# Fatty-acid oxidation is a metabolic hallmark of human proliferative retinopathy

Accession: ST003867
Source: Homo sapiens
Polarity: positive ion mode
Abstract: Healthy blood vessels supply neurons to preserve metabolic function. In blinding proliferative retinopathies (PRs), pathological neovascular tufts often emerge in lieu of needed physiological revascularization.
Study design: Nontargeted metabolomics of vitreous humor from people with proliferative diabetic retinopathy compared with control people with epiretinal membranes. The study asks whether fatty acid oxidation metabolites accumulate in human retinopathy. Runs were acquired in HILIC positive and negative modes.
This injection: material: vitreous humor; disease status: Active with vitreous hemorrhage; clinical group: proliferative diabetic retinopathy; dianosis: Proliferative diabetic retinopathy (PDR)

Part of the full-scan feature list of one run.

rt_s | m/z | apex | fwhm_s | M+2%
482 | 345.076 | 2.6e5 | 3 | -
482 | 155.043 | 2.2e5 | 6 | -
482 | 529.101 | 2.1e5 | 2 | -
482 | 681.178 | 1.9e5 | 2 | -
482 | 595.130 | 1.1e5 | 2 | -
482 | 168.063 | 1.0e5 | 2 | -
482 | 697.151 | 9.7e4 | 2 | -
482 | 158.092 | 9.6e4 | 4 | -
483 | 114.091 | 1.2e6 | 24 | -
483 | 316.175 | 3.3e5 | 6 | -
483 | 391.039 | 2.4e5 | 8 | -
483 | 224.986 | 1.1e5 | 5 | -
483 | 110.027 | 9.6e4 | 4 | -
483 | 200.128 | 2.5e5 | 5 | -
483 | 151.096 | 1.1e5 | 22 | -
483 | 527.644 | 9.9e4 | 3 | -
484 | 375.065 | 1.2e6 | 8 | -
484 | 711.167 | 6.5e5 | 7 | 9
484 | 727.141 | 1.4e5 | 7 | -
484 | 169.067 | 1.0e5 | 4 | -
485 | 337.109 | 4.6e5 | 6 | -
485 | 682.159 | 1.4e5 | 3 | -
485 | 537.098 | 1.1e5 | 5 | -
485 | 501.022 | 9.6e4 | 5 | -
485 | 186.036 | 1.5e6 | 5 | 10
485 | 171.076 | 1.0e6 | 5 | -
485 | 148.073 | 9.0e5 | 4 | -
485 | 168.006 | 6.9e5 | 5 | -
485 | 134.117 | 4.8e5 | 4 | -
485 | 304.175 | 3.8e5 | 5 | -
485 | 193.058 | 3.7e5 | 6 | -
485 | 186.029 | 2.1e5 | 5 | -
485 | 146.875 | 2.1e5 | 4 | -
485 | 310.999 | 1.9e5 | 9 | -
485 | 331.092 | 1.7e5 | 5 | -
485 | 705.149 | 1.6e5 | 5 | -
485 | 241.116 | 1.5e5 | 3 | -
485 | 205.086 | 1.4e5 | 41 | -
485 | 168.810 | 1.4e5 | 4 | -
485 | 521.126 | 1.4e5 | 7 | -
485 | 314.160 | 1.3e5 | 5 | -
485 | 529.148 | 1.2e5 | 9 | -
485 | 514.108 | 1.2e5 | 4 | -
485 | 310.990 | 1.1e5 | 9 | -
485 | 192.037 | 1.1e5 | 7 | -
485 | 119.068 | 1.1e5 | 41 | -
485 | 126.136 | 1.0e5 | 3 | -
486 | 695.193 | 1.5e6 | 8 | -
486 | 170.055 | 6.9e5 | 5 | -
486 | 231.145 | 3.7e5 | 4 | -
486 | 124.037 | 3.5e5 | 5 | -
486 | 102.055 | 3.4e5 | 5 | -
486 | 147.279 | 3.3e5 | 4 | -
486 | 129.066 | 3.2e5 | 4 | -
486 | 559.090 | 2.9e5 | 7 | -
486 | 611.168 | 2.4e5 | 8 | -
486 | 169.308 | 2.1e5 | 5 | -
486 | 479.050 | 1.7e5 | 7 | -
486 | 315.127 | 1.3e5 | 3 | -
486 | 703.681 | 1.3e5 | 4 | -
486 | 779.720 | 1.1e5 | 4 | -
486 | 80.049 | 1.1e5 | 7 | -
486 | 179.064 | 9.4e4 | 74 | -
486 | 106.086 | 1.2e6 | 5 | -
486 | 130.053 | 9.1e5 | 4 | -
486 | 147.080 | 9.1e5 | 4 | -
486 | 256.118 | 2.7e5 | 4 | -
486 | 689.176 | 2.2e5 | 6 | -
486 | 147.081 | 2.1e5 | 3 | -
486 | 130.054 | 2.1e5 | 4 | -
486 | 166.086 | 1.6e5 | 12 | -
486 | 128.107 | 1.6e5 | 2 | -
486 | 130.055 | 1.5e5 | 2 | -
486 | 353.074 | 1.2e5 | 6 | -
486 | 787.205 | 1.1e5 | 5 | -
487 | 185.028 | 1.6e5 | 3 | -
487 | 695.695 | 1.2e5 | 6 | -
487 | 214.084 | 1.0e5 | 28 | -
487 | 169.055 | 4.4e5 | 2 | -
487 | 544.120 | 3.3e5 | 8 | -
487 | 203.114 | 2.0e5 | 4 | -
487 | 779.218 | 1.3e5 | 2 | -
487 | 532.121 | 1.2e5 | 6 | -
487 | 707.149 | 1.2e5 | 6 | -
487 | 545.114 | 1.2e5 | 7 | -
487 | 173.081 | 1.1e5 | 21 | -
487 | 168.810 | 1.1e5 | 2 | -
487 | 692.185 | 9.9e4 | 2 | -
487 | 524.134 | 9.4e4 | 4 | -
488 | 83.060 | 6.6e5 | 34 | -
488 | 377.063 | 1.1e5 | 7 | -
488 | 85.028 | 9.3e4 | 4 | -
488 | 619.155 | 1.2e5 | 3 | -
488 | 218.125 | 1.2e5 | 4 | -
488 | 703.180 | 1.2e5 | 7 | -
488 | 128.071 | 1.1e5 | 4 | -
488 | 186.112 | 1.0e5 | 3 | -
489 | 113.060 | 1.3e5 | 41 | -
490 | 144.982 | 9.0e5 | 2 | -
490 | 427.079 | 2.3e5 | 3 | -
490 | 173.081 | 1.9e5 | 5 | -
490 | 178.100 | 1.1e5 | 4 | -
490 | 84.044 | 1.0e6 | 4 | -
490 | 254.136 | 1.6e5 | 4 | -
490 | 214.084 | 1.1e5 | 8 | -
490 | 194.118 | 9.7e4 | 5 | -
491 | 496.137 | 3.4e5 | 3 | -
491 | 177.102 | 3.0e5 | 4 | -
491 | 122.063 | 5.1e5 | 4 | -
491 | 328.086 | 4.2e5 | 4 | -
491 | 465.131 | 1.7e5 | 3 | -
491 | 144.045 | 1.6e5 | 4 | -
492 | 144.982 | 8.1e5 | 4 | -
492 | 176.008 | 2.7e5 | 4 | -
492 | 396.073 | 1.7e5 | 4 | -
492 | 297.080 | 2.3e5 | 3 | -
492 | 98.058 | 1.4e5 | 6 | -
492 | 138.053 | 1.3e5 | 4 | -
492 | 365.067 | 1.1e5 | 3 | -
493 | 296.009 | 2.1e5 | 4 | -
493 | 152.147 | 1.6e6 | 3 | -
493 | 77.073 | 4.0e5 | 4 | -
493 | 327.015 | 1.3e5 | 11 | -
494 | 217.107 | 6.3e5 | 10 | -
494 | 462.146 | 1.4e5 | 41 | -
494 | 143.118 | 1.0e5 | 5 | -
494 | 124.087 | 5.7e5 | 3 | -
495 | 239.111 | 2.4e5 | 4 | -
495 | 217.129 | 7.0e5 | 4 | -
496 | 230.096 | 8.5e5 | 2 | -
497 | 290.160 | 1.1e6 | 4 | -
497 | 202.119 | 6.5e5 | 12 | -
497 | 226.951 | 4.2e5 | 8 | -
497 | 158.964 | 2.0e5 | 8 | -
497 | 90.977 | 1.8e5 | 9 | -
497 | 302.160 | 1.7e5 | 5 | -
497 | 164.930 | 1.1e5 | 10 | -
497 | 186.106 | 9.7e4 | 4 | -
497 | 225.121 | 9.2e4 | 4 | -
497 | 268.052 | 6.6e5 | 5 | -
497 | 252.078 | 4.7e5 | 5 | -
497 | 132.102 | 1.7e5 | 7 | -
498 | 231.099 | 9.4e4 | 4 | -
499 | 132.077 | 1.1e6 | 2 | -
499 | 114.091 | 7.7e5 | 7 | -
499 | 242.925 | 1.0e5 | 9 | -
499 | 202.118 | 6.3e5 | 11 | -
499 | 83.060 | 6.3e5 | 5 | -
499 | 250.178 | 1.9e5 | 14 | -
499 | 266.152 | 9.4e4 | 6 | -
500 | 165.113 | 1.3e5 | 17 | -
500 | 118.065 | 6.8e5 | 39 | -
500 | 140.107 | 1.1e5 | 49 | -
501 | 142.086 | 1.8e5 | 33 | -
502 | 276.180 | 4.7e5 | 5 | -
502 | 192.014 | 2.1e5 | 5 | -
502 | 302.196 | 1.4e5 | 4 | -
502 | 312.015 | 1.1e5 | 3 | -
502 | 125.084 | 9.2e4 | 6 | -
502 | 176.041 | 1.4e6 | 5 | -
502 | 172.031 | 5.1e5 | 7 | -
502 | 329.092 | 3.9e5 | 4 | -
502 | 177.075 | 1.2e5 | 4 | -
502 | 215.089 | 9.8e4 | 40 | -
502 | 131.343 | 9.5e4 | 3 | -
502 | 286.125 | 9.4e4 | 4 | -
503 | 176.103 | 1.4e6 | 2 | -
503 | 307.110 | 1.2e6 | 4 | -
503 | 248.164 | 4.4e5 | 12 | -
503 | 438.179 | 3.4e5 | 4 | -
503 | 230.139 | 3.2e5 | 4 | -
503 | 155.056 | 3.1e5 | 4 | -
503 | 482.143 | 1.2e5 | 3 | -
503 | 547.267 | 1.2e5 | 3 | -
503 | 255.984 | 1.1e5 | 4 | -
503 | 155.062 | 1.1e6 | 4 | -
503 | 416.198 | 5.4e5 | 4 | -
503 | 87.055 | 1.5e5 | 4 | -
503 | 460.161 | 1.3e5 | 3 | -
503 | 111.117 | 9.3e4 | 5 | -
504 | 351.136 | 2.0e5 | 3 | -
504 | 137.045 | 1.7e5 | 4 | -
504 | 341.048 | 1.5e5 | 4 | -
504 | 482.206 | 1.3e5 | 2 | -
504 | 373.118 | 1.2e5 | 2 | -
504 | 214.084 | 9.9e4 | 13 | -
504 | 114.066 | 1.6e6 | 5 | -
504 | 152.022 | 8.1e5 | 7 | -
504 | 190.119 | 1.9e5 | 4 | -
504 | 113.071 | 1.6e5 | 4 | -
504 | 371.101 | 1.2e5 | 38 | -
505 | 198.085 | 9.5e5 | 4 | -
505 | 220.067 | 4.5e5 | 5 | -
505 | 212.101 | 1.0e5 | 3 | -
505 | 138.091 | 1.0e5 | 5 | -
505 | 286.128 | 4.4e5 | 4 | -
505 | 247.172 | 1.2e5 | 10 | -
506 | 141.000 | 9.0e5 | 15 | -
506 | 149.023 | 6.6e5 | 10 | -
506 | 217.107 | 6.5e5 | 14 | -
